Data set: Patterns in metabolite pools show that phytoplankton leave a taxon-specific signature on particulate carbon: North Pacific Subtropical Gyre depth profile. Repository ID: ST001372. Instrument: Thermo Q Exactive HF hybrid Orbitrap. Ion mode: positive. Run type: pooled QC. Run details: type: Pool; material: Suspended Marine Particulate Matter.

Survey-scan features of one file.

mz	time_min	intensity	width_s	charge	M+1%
259.148	0.16	2.0e4	2	-	-
97.065	0.16	2.0e5	15	-	-
98.985	0.16	6.7e4	29	-	-
139.039	0.16	2.6e4	11	-	-
520.139	0.16	2.5e4	13	-	-
209.104	0.16	2.2e4	7	-	-
143.107	0.17	2.0e5	13	-	-
113.097	0.17	1.7e5	15	-	-
141.085	0.17	4.8e4	30	-	-
142.159	0.17	4.0e4	12	-	-
92.058	0.17	3.4e4	8	-	-
145.122	0.17	3.1e4	12	-	-
99.081	0.17	2.2e5	15	-	-
113.060	0.17	1.6e5	27	-	-
114.055	0.17	8.7e4	30	-	-
215.164	0.17	4.3e4	18	-	-
117.022	0.17	3.4e4	11	-	-
147.080	0.17	2.9e4	9	-	-
235.206	0.17	1.9e4	2	-	-
111.081	0.18	1.8e5	15	-	-
101.060	0.18	1.8e5	14	-	-
127.076	0.18	1.2e5	21	-	-
141.091	0.18	1.1e5	29	-	-
155.107	0.18	9.2e4	28	-	-
135.044	0.18	4.5e4	16	-	-
121.065	0.18	4.3e4	18	-	-
137.133	0.18	3.5e4	28	-	-
187.119	0.18	3.1e4	28	-	-
133.076	0.18	2.3e4	2	-	-
172.957	0.18	3.1e5	29	-	-
139.112	0.18	1.7e5	19	-	-
93.022	0.18	1.6e5	9	-	-
162.969	0.18	6.6e4	12	-	-
108.045	0.18	4.2e4	16	-	-
137.025	0.18	3.9e4	12	-	-
97.102	0.18	3.5e4	17	-	-
175.112	0.18	2.7e4	17	-	-
153.091	0.19	8.4e4	29	-	-
123.092	0.19	5.8e4	29	-	-
149.096	0.19	3.2e4	28	-	-
207.174	0.19	2.6e4	21	-	-
127.112	0.20	1.8e5	18	-	-
136.062	0.20	1.7e5	3	-	-
125.060	0.20	7.5e4	19	-	-
137.060	0.20	7.0e4	26	-	-
151.098	0.20	6.7e4	2	-	-
95.019	0.20	5.0e4	12	-	-
143.070	0.20	4.6e4	29	-	-
169.141	0.20	4.3e4	14	-	-
171.102	0.20	3.7e4	6	-	-
136.051	0.20	2.4e4	2	-	-
188.563	0.20	2.1e4	2	-	-
94.066	0.20	3.5e5	23	-	-
95.086	0.20	2.2e5	23	-	-
107.086	0.20	1.3e5	22	-	-
116.107	0.20	7.6e4	27	-	-
109.065	0.20	6.1e4	19	-	-
163.075	0.20	6.0e4	28	-	-
129.128	0.20	4.0e4	25	-	-
177.164	0.20	3.4e4	28	-	-
123.117	0.21	1.0e5	25	-	-
161.096	0.21	9.2e4	28	-	-
151.112	0.21	8.0e4	21	-	-
221.154	0.21	6.1e4	20	-	-
209.154	0.21	5.4e4	27	-	-
167.143	0.21	4.5e4	25	-	-
122.060	0.21	4.2e4	30	-	-
153.055	0.21	3.3e4	26	-	-
141.984	0.21	3.0e4	25	-	-
195.175	0.21	2.7e4	28	-	-
203.143	0.21	2.6e4	19	-	-
186.118	0.21	2.2e4	3	-	-
125.096	0.21	2.2e5	17	-	-
519.140	0.21	5.9e4	24	-	-
183.081	0.21	4.6e4	15	-	-
186.124	0.21	3.6e4	29	-	-
179.107	0.21	3.2e4	29	-	-
136.052	0.21	2.4e4	9	-	-
163.039	0.21	2.3e4	13	-	-
189.959	0.21	2.1e4	7	-	-
110.084	0.21	2.1e4	5	-	-
141.127	0.22	5.8e4	24	-	-
204.139	0.22	3.5e4	29	-	-
155.143	0.22	3.4e4	26	-	-
165.091	0.22	3.4e4	30	-	-
134.064	0.22	3.4e4	29	-	-
215.090	0.23	2.3e5	22	-	-
137.096	0.23	4.6e4	28	-	-
146.129	0.23	3.8e4	29	-	-
107.071	0.23	2.0e5	26	-	-
184.076	0.23	9.6e4	23	-	-
153.128	0.23	9.3e4	24	-	-
169.122	0.23	6.9e4	27	-	-
142.123	0.23	5.4e4	27	-	-
144.138	0.23	4.8e4	27	-	-
151.076	0.23	3.8e4	28	-	-
108.081	0.23	2.8e4	28	-	-
118.098	0.23	2.4e4	10	-	-
223.097	0.23	2.3e4	3	-	-
156.102	0.23	2.3e4	9	-	-
144.113	0.24	1.9e5	29	-	-
115.051	0.24	1.9e5	30	-	-
111.117	0.24	1.5e5	25	-	-
127.050	0.24	1.5e5	30	-	-
216.096	0.24	1.5e5	10	-	-
98.061	0.24	1.3e5	30	-	-
157.122	0.24	1.3e5	19	-	-
141.047	0.24	1.1e5	2	-	-
160.108	0.24	8.7e4	29	-	-
135.081	0.24	5.5e4	26	-	-
123.081	0.24	5.5e4	28	-	-
133.101	0.24	4.9e4	27	-	-
129.055	0.24	4.5e4	15	-	-
132.077	0.24	4.4e4	29	-	-
109.023	0.24	3.5e4	25	-	-
113.035	0.24	3.4e4	30	-	-
171.124	0.24	3.3e4	29	-	-
169.097	0.24	2.8e4	21	-	-
144.066	0.24	2.7e4	12	-	-
100.510	0.24	2.5e4	3	-	-
208.156	0.24	2.5e4	13	-	-
224.151	0.24	2.3e4	12	-	-
138.055	0.24	2.3e4	5	-	-
109.029	0.24	2.3e4	2	-	-
152.030	0.24	2.2e4	3	-	-
140.071	0.24	2.1e4	4	-	-
173.081	0.24	2.0e4	2	-	-
159.077	0.24	6.1e4	29	-	-
149.060	0.24	4.3e4	28	-	-
169.086	0.24	3.8e4	29	-	-
195.102	0.24	3.3e4	27	-	-
105.034	0.24	3.3e4	24	-	-
197.117	0.24	2.5e4	4	-	-
189.087	0.24	2.0e4	3	-	-
100.113	0.25	1.1e5	21	-	-
171.138	0.25	1.1e5	28	-	-
199.119	0.25	4.6e4	29	-	-
98.097	0.25	3.9e4	29	-	-
181.159	0.25	3.2e4	26	-	-
184.072	0.25	2.6e4	15	-	-
222.135	0.25	2.0e4	12	-	-
249.185	0.25	8.6e4	27	-	-
155.975	0.25	2.3e4	3	-	-
144.982	0.25	2.2e4	12	-	-
169.145	0.26	1.1e5	29	-	-
117.103	0.26	6.7e4	29	-	-
129.122	0.26	2.7e4	22	-	-
146.961	0.26	2.5e4	20	-	-
113.108	0.27	2.7e5	30	-	-
214.115	0.27	6.0e4	6	-	-
294.000	0.27	4.1e4	29	-	-
206.140	0.27	3.9e4	26	-	-
171.101	0.27	3.8e4	5	-	-
193.159	0.27	2.7e4	27	-	-
170.961	0.27	2.3e4	3	-	-
177.114	0.27	2.3e4	9	-	-
186.087	0.27	9.6e4	29	-	-
177.091	0.27	3.1e4	22	-	-
207.124	0.27	2.2e4	6	-	-
223.170	0.27	2.2e4	21	-	-
115.087	0.28	1.9e5	29	-	-
158.093	0.28	1.5e5	29	-	-
164.136	0.28	1.0e5	28	-	-
131.045	0.28	6.2e4	29	-	-
99.075	0.28	3.3e4	28	-	-
158.986	0.28	2.7e4	25	-	-
119.045	0.28	2.1e4	10	-	-
199.169	0.28	2.1e5	27	1	14
167.129	0.28	1.7e5	29	-	-
165.114	0.28	1.4e5	30	-	-
156.077	0.28	1.4e5	30	-	-
157.097	0.28	9.1e4	29	-	-
116.017	0.28	6.1e4	27	-	-
157.109	0.28	3.8e4	29	-	-
101.108	0.28	3.6e4	29	-	-
253.180	0.28	2.4e4	10	-	-
128.082	0.29	1.1e5	29	-	-
153.993	0.29	3.5e4	27	-	-
179.064	0.29	3.0e4	28	-	-
130.134	0.30	8.5e4	29	-	-
130.008	0.30	2.4e4	13	-	-
114.067	0.30	3.6e5	30	-	-
194.118	0.30	1.7e5	29	-	-
143.082	0.30	1.2e5	29	-	-
183.124	0.30	9.6e4	29	-	-
139.076	0.30	9.3e4	29	-	-
235.170	0.30	7.5e4	31	-	-
156.113	0.30	6.0e4	29	-	-
185.140	0.30	5.4e4	29	-	-
141.114	0.30	5.0e4	29	-	-
149.133	0.30	3.7e4	27	-	-
152.017	0.30	3.4e4	30	-	-
213.983	0.30	2.9e4	28	-	-
147.080	0.30	2.3e4	5	-	-
109.522	0.30	2.1e4	3	-	-
117.066	0.31	3.7e5	30	-	-
100.087	0.31	2.5e5	30	-	-
99.092	0.31	2.1e5	29	-	-
139.098	0.31	1.9e5	30	-	-
181.108	0.31	1.0e5	29	-	-
170.129	0.31	5.0e4	29	-	-
177.055	0.31	4.8e4	27	-	-
339.069	0.31	4.5e4	29	-	-
183.175	0.31	3.2e4	26	-	-
136.076	0.31	3.2e4	27	-	-
100.510	0.31	2.3e4	2	-	-
158.154	0.31	2.8e5	26	1	9
185.115	0.31	2.3e5	24	-	-
170.093	0.31	1.8e5	29	-	-
130.098	0.31	1.2e5	29	-	-
186.185	0.31	1.1e5	30	-	-
152.995	0.31	8.1e4	28	-	-
151.098	0.31	6.2e4	21	-	-
139.982	0.31	4.4e4	29	-	-
200.147	0.31	3.9e4	28	-	-
96.069	0.31	3.7e4	30	-	-
177.127	0.31	3.5e4	27	-	-
102.971	0.31	3.0e4	2	-	-
436.343	0.31	2.9e4	19	-	-
222.670	0.31	2.4e4	13	-	-
196.119	0.31	2.3e4	3	-	-
111.985	0.31	2.2e4	8	-	-
193.109	0.31	2.0e4	2	-	-
298.042	0.31	2.0e4	2	-	-
167.107	0.32	6.7e4	28	-	-
161.056	0.32	4.4e4	29	-	-
427.379	0.32	2.2e4	5	-	-
199.988	0.32	1.3e5	29	-	-
217.107	0.32	4.0e4	27	-	-
255.011	0.33	4.7e4	29	-	-
251.164	0.33	2.7e4	25	-	-
316.053	0.33	2.0e4	2	-	-
145.097	0.34	1.2e5	29	-	-
211.119	0.34	4.8e4	29	-	-
110.522	0.34	4.1e4	25	-	-
172.170	0.34	3.8e4	28	-	-
100.510	0.35	2.4e4	7	-	-
174.124	0.35	7.2e4	29	-	-
171.102	0.35	3.9e4	4	-	-
144.102	0.35	3.3e4	28	-	-
213.135	0.35	2.8e4	27	-	-
196.017	0.35	2.3e4	12	-	-
134.045	0.36	1.1e5	29	-	-
173.092	0.36	6.1e4	29	-	-
159.113	0.36	4.6e4	29	-	-
213.185	0.36	4.2e4	26	-	-
132.113	0.36	3.3e4	28	-	-
163.148	0.36	2.7e4	27	-	-
171.088	0.36	2.7e4	28	-	-
354.994	0.36	2.5e4	1	-	-
179.129	0.36	2.1e4	6	-	-
128.090	0.36	2.0e4	4	-	-
155.991	0.37	3.2e4	29	-	-
181.086	0.37	2.6e4	24	-	-
196.048	0.37	9.0e4	26	-	-
109.029	0.37	2.2e4	5	-	-
185.154	0.38	8.3e4	27	-	-
195.138	0.38	3.8e4	26	-	-
209.104	0.38	2.6e4	13	-	-
171.101	0.38	3.3e4	2	-	-
99.014	0.39	2.2e4	2	-	-
132.085	0.40	1.1e5	29	-	-
143.045	0.40	3.8e4	30	-	-
133.061	0.40	1.3e5	29	-	-
176.103	0.40	3.9e4	29	-	-
158.129	0.40	2.5e4	24	-	-
169.159	0.40	2.2e4	19	-	-
183.138	0.41	3.5e4	25	-	-
188.563	0.41	3.2e4	20	-	-
259.148	0.41	2.0e4	11	-	-
136.062	0.42	1.9e5	2	-	-
181.122	0.42	4.4e4	26	-	-
171.101	0.42	3.5e4	4	-	-
123.067	0.42	2.2e4	3	-	-
223.097	0.42	2.2e4	18	-	-
114.030	0.42	2.0e4	4	-	-
167.070	0.42	2.3e4	9	-	-
98.513	0.43	2.8e5	29	-	-
227.114	0.43	2.4e4	7	-	-
354.994	0.43	2.3e4	7	-	-
172.978	0.43	2.3e4	10	-	-
227.201	0.45	4.1e4	27	-	-
167.549	0.45	2.1e4	9	-	-
316.053	0.45	2.0e4	5	-	-
177.087	0.45	3.9e4	29	-	-
201.135	0.45	2.0e4	10	-	-
109.029	0.47	4.1e4	7	-	-
214.900	0.47	3.5e4	11	-	-
196.017	0.47	2.2e4	3	-	-
136.062	0.48	1.4e5	1	-	-
171.102	0.48	2.9e4	4	-	-
173.081	0.48	2.4e4	7	-	-
188.103	0.49	8.1e4	29	-	-
214.115	0.49	5.6e4	13	-	-
175.071	0.49	5.2e4	29	-	-
171.076	0.49	3.7e4	29	-	-
190.119	0.49	3.4e4	29	-	-
172.108	0.50	1.8e5	29	-	-
129.102	0.50	1.4e5	29	-	-
116.082	0.50	1.4e5	29	-	-
96.081	0.50	1.1e5	29	-	-
149.092	0.50	6.1e4	30	-	-
174.088	0.50	6.1e4	30	-	-
154.134	0.50	5.7e4	29	-	-
161.092	0.50	4.5e4	29	-	-
204.098	0.50	2.8e4	28	-	-
229.130	0.50	2.0e4	3	-	-
133.097	0.50	1.8e5	29	-	-
142.134	0.50	2.9e4	29	-	-
200.103	0.50	2.8e4	28	-	-
148.061	0.51	4.0e4	29	-	-
92.035	0.51	2.9e4	20	-	-
269.248	0.51	2.1e4	14	-	-
116.071	0.52	3.6e5	30	-	-
127.039	0.52	3.0e5	1	-	-
182.136	0.52	2.4e5	21	-	-
102.055	0.52	2.3e5	30	-	-
104.071	0.52	1.6e5	29	-	-
111.045	0.52	1.5e5	1	-	-
99.045	0.52	1.3e5	1	-	-
216.096	0.52	1.3e5	5	-	-
159.011	0.52	1.1e5	2	-	-
135.077	0.52	1.1e5	29	-	-
130.087	0.52	1.1e5	6	-	-
231.116	0.52	1.1e5	1	-	-
110.060	0.52	9.6e4	29	-	-
112.076	0.52	9.3e4	29	-	-
195.123	0.52	8.9e4	18	-	-
132.066	0.52	8.1e4	29	-	-
113.024	0.52	7.3e4	3	-	-
90.056	0.52	7.0e4	29	-	-
259.148	0.52	6.9e4	1	-	-
118.087	0.52	6.3e4	29	-	-
126.055	0.52	5.9e4	5	-	-
128.071	0.52	5.8e4	29	-	-
157.086	0.52	5.6e4	29	-	-
197.154	0.52	5.0e4	28	-	-
208.191	0.52	4.4e4	22	-	-
155.070	0.52	4.2e4	28	-	-
271.227	0.52	4.2e4	15	-	-
168.016	0.52	4.0e4	4	-	-
241.216	0.52	4.0e4	27	-	-
171.102	0.52	3.8e4	3	-	-
120.066	0.52	3.7e4	29	-	-
180.990	0.52	3.5e4	23	-	-
185.117	0.52	3.5e4	23	-	-
90.526	0.52	3.5e4	19	-	-
211.170	0.52	3.4e4	26	-	-
138.055	0.52	3.1e4	7	-	-
140.071	0.52	3.1e4	3	-	-
199.133	0.52	2.9e4	8	-	-
197.117	0.52	2.8e4	15	-	-
149.056	0.52	2.7e4	28	-	-
173.081	0.52	2.4e4	3	-	-
250.048	0.52	2.2e4	8	-	-
225.185	0.52	2.2e4	6	-	-
167.549	0.52	2.1e4	4	-	-
145.061	0.53	1.3e5	29	-	-
130.050	0.53	4.0e4	29	-	-
143.101	0.53	3.3e4	29	-	-
299.258	0.53	2.3e4	16	-	-
196.108	0.53	2.2e4	16	-	-
175.108	0.53	2.4e4	13	-	-
177.091	0.53	2.0e4	3	-	-
145.035	0.54	5.0e4	29	-	-
111.040	0.54	2.4e4	6	-	-
224.151	0.54	2.2e4	7	-	-
191.129	0.54	2.0e4	2	-	-
155.975	0.54	2.5e4	3	-	-
142.967	0.54	2.5e4	2	-	-
227.114	0.54	2.2e4	5	-	-
143.040	0.55	1.5e5	2	-	-
120.024	0.55	1.4e5	2	-	-
138.480	0.55	1.0e5	3	-	-
126.972	0.55	9.7e4	3	-	-
158.003	0.55	7.3e4	2	-	-
125.964	0.55	7.1e4	3	-	-
130.008	0.55	5.1e4	2	-	-
166.991	0.55	3.8e4	2	-	-
167.999	0.55	3.6e4	20	-	-
148.019	0.55	3.4e4	3	-	-
102.014	0.55	3.3e4	2	-	-
189.087	0.55	2.1e4	8	-	-
427.379	0.55	2.0e4	8	-	-
269.211	0.56	2.1e4	3	-	-
195.088	0.56	1.2e5	22	-	-
91.051	0.56	6.1e4	29	-	-
98.080	0.56	2.4e4	22	-	-
131.118	0.56	2.3e4	22	-	-
144.983	0.56	2.0e4	6	-	-
139.035	0.58	2.3e5	1	-	-
150.028	0.58	1.9e5	1	-	-
188.987	0.59	3.4e5	2	-	-
103.051	0.59	3.2e5	3	-	-
332.440	0.59	3.0e5	1	-	-
200.973	0.59	2.8e5	1	-	-
312.616	0.59	2.0e5	1	-	-
311.285	0.59	3.7e5	2	-	-
333.430	0.59	3.6e5	2	-	-
460.883	0.59	3.3e5	2	-	-
